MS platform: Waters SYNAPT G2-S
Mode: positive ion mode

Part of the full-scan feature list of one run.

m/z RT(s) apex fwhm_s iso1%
696.440 180 6.3e3 4 37
123.965 180 1.3e3 174 -
208.915 181 1.3e3 70 -
260.927 183 1.3e3 133 -
216.909 187 1.2e3 95 -
301.953 188 2.1e3 100 -
740.465 200 3.6e3 4 48
243.082 202 1.3e3 9 -
243.032 209 1.3e3 9 -
254.098 209 1.3e3 7 -
194.962 215 3.3e3 136 -
784.491 225 1.9e3 5 -
392.750 226 1.7e3 5 -
414.763 255 1.4e3 5 -
458.788 323 2.0e3 3 -
237.170 330 1.2e3 15 -
104.071 331 2.2e3 14 -
480.802 332 1.9e3 3 -
236.168 333 7.1e3 16 -
328.957 335 1.2e3 17 -
511.328 338 2.3e3 5 -
268.115 338 1.4e3 7 -
533.341 342 2.8e3 3 54
178.160 344 3.6e3 26 20
284.150 344 3.2e3 26 -
555.354 344 2.6e3 5 -
577.368 347 2.8e3 3 69
327.156 347 1.7e3 18 -
599.381 350 2.5e3 5 77
621.393 352 2.3e3 3 64
643.407 353 2.3e3 4 -
255.220 353 1.7e3 7 40
248.212 354 7.3e3 8 37
495.417 354 2.5e3 6 33
241.204 355 5.1e4 5 37
481.401 355 1.4e4 6 31
343.268 355 4.1e3 8 -
123.117 355 1.8e3 6 -
278.068 356 1.4e3 44 -
687.433 356 1.3e3 3 -
342.265 359 2.1e4 8 -
326.129 359 1.4e3 30 -
355.140 360 1.6e3 36 -
353.140 362 2.7e3 43 -
223.181 363 4.7e3 35 18
267.063 364 7.6e3 23 19
295.058 364 3.2e3 24 20
417.149 364 2.0e3 5 -
192.980 364 1.7e3 38 -
385.000 364 1.4e3 12 -
164.980 364 1.4e3 34 -
264.197 364 1.2e3 30 -
248.202 365 1.6e3 36 -
286.990 366 3.4e3 130 -
293.218 368 1.6e3 13 -
133.014 372 2.1e3 21 -
149.046 373 3.6e3 24 -
151.025 374 2.8e3 25 14
572.366 374 1.7e3 8 -
195.186 375 1.5e3 51 -
616.391 376 2.2e3 8 53
209.012 376 1.4e3 25 -
660.418 378 2.2e3 7 53
338.155 378 1.8e3 52 -
704.443 380 1.9e3 6 35
153.004 381 3.8e3 21 12
327.017 381 3.1e3 6 26
315.067 381 1.9e3 13 -
134.994 381 1.8e3 15 -
309.008 381 1.3e3 7 -
167.020 381 1.3e3 28 -
343.062 381 1.3e3 6 -
206.191 383 7.8e3 61 20
192.175 383 5.1e3 64 18
340.149 385 1.6e3 37 -
237.197 387 5.4e3 40 18
369.156 387 1.4e3 47 -
293.218 387 1.4e3 10 -
328.953 388 2.0e3 50 -
286.239 388 1.5e3 21 -
279.230 388 1.5e3 10 -
211.992 389 1.3e3 13 -
210.992 390 6.7e3 19 -
252.018 390 2.8e3 23 19
225.007 390 1.6e3 35 -
367.157 391 2.3e3 40 -
356.281 393 2.6e4 21 22
262.218 396 1.6e3 41 -
277.226 399 1.2e3 20 -
158.155 400 2.1e3 37 -
209.202 400 1.5e3 55 -
383.172 400 1.4e3 28 -
276.233 403 4.1e3 75 -
270.965 405 1.6e3 28 -
300.254 405 1.6e3 31 -
256.228 405 1.6e3 49 -
381.172 407 1.7e3 36 -
282.995 407 1.4e3 103 -
220.207 408 8.8e3 30 19
292.228 408 2.2e3 98 -
396.149 408 1.2e3 23 -
251.213 409 4.7e3 46 -
240.069 409 4.4e3 4 -
256.114 409 1.9e3 4 -
270.959 409 1.6e3 5 -
223.218 411 1.3e3 55 -
314.270 412 1.6e3 29 -
395.188 414 1.5e3 39 -
262.130 416 1.2e3 27 -
529.386 417 5.1e3 18 35
321.255 417 1.4e3 27 -
276.247 419 3.2e3 9 -
235.226 419 2.0e3 59 -
277.224 419 1.3e3 14 -
509.396 420 6.6e3 10 38
240.233 421 1.5e4 3 -
265.228 422 3.6e3 44 23
542.414 422 1.2e3 15 -
270.244 423 1.4e3 61 -
227.056 423 1.3e3 8 -
275.202 423 1.3e3 68 -
298.275 423 1.3e3 38 -
234.223 427 1.1e4 61 -
209.012 427 2.4e3 9 -
251.202 427 1.6e3 36 -
277.224 427 1.5e3 8 -
284.261 427 1.4e3 18 -
321.262 427 1.3e3 24 -
267.197 427 1.3e3 45 -
274.275 428 3.3e3 7 -
340.159 428 1.3e3 9 -
358.171 429 2.9e3 21 32
288.291 430 1.1e4 37 22
293.212 431 2.4e3 58 -
308.208 431 1.4e3 15 -
630.468 433 1.4e3 18 -
328.286 434 1.5e3 36 -
268.979 437 4.8e3 200 -
876.533 437 1.6e3 18 -
186.186 437 1.3e3 46 -
586.454 440 2.2e3 15 30
319.226 440 1.4e3 95 -
744.455 442 1.7e3 19 -
513.322 443 1.4e3 18 -
277.217 443 1.4e3 37 -
270.965 444 1.6e3 95 -
214.254 444 1.5e3 9 -
284.273 444 1.4e3 6 -
700.428 444 1.4e3 26 45
535.334 445 2.0e3 11 50
579.361 445 1.9e3 13 60
832.507 445 1.8e3 16 -
557.348 445 1.7e3 14 68
623.386 445 1.6e3 10 43
230.249 446 1.7e4 7 14
290.249 446 2.5e3 52 -
788.481 446 1.8e3 12 52
491.305 446 1.4e3 23 -
248.238 447 9.0e3 38 22
281.248 447 2.7e3 65 -
269.980 447 1.4e3 136 -
920.559 448 1.3e3 19 -
342.301 449 1.4e3 35 -
656.401 449 1.4e3 15 -
200.202 451 2.0e3 47 -
281.052 452 1.5e3 22 -
559.426 454 2.2e3 25 -
268.264 455 5.3e3 4 -
278.248 455 2.8e3 56 -
368.241 455 1.4e3 36 -
779.557 456 1.2e3 20 -
295.228 457 1.9e3 86 -
515.399 457 1.8e3 19 -
549.414 457 1.5e3 47 -
393.199 460 1.3e3 33 -
280.236 461 2.0e3 23 -
263.257 462 4.4e3 50 -
365.291 462 3.1e3 39 -
293.259 462 1.9e3 49 -
453.343 462 1.9e3 35 -
317.325 462 1.2e3 46 -
470.370 463 5.7e3 38 -
778.554 463 3.8e3 31 -
321.256 463 2.0e3 30 -
732.548 463 1.6e3 22 -
530.374 463 1.3e3 10 -
644.461 464 1.4e3 26 -
822.580 465 2.4e3 19 -
691.505 465 2.0e3 36 -
514.396 466 6.8e3 35 -
602.449 466 6.7e3 33 36
414.175 466 1.4e3 16 -
262.254 468 2.2e4 48 -
350.255 468 9.4e3 26 29
558.422 468 6.7e3 39 33
409.317 468 3.0e3 35 -
515.388 468 1.8e3 13 -
307.275 468 1.7e3 30 -
431.298 468 1.4e3 26 -
866.606 468 1.3e3 16 67
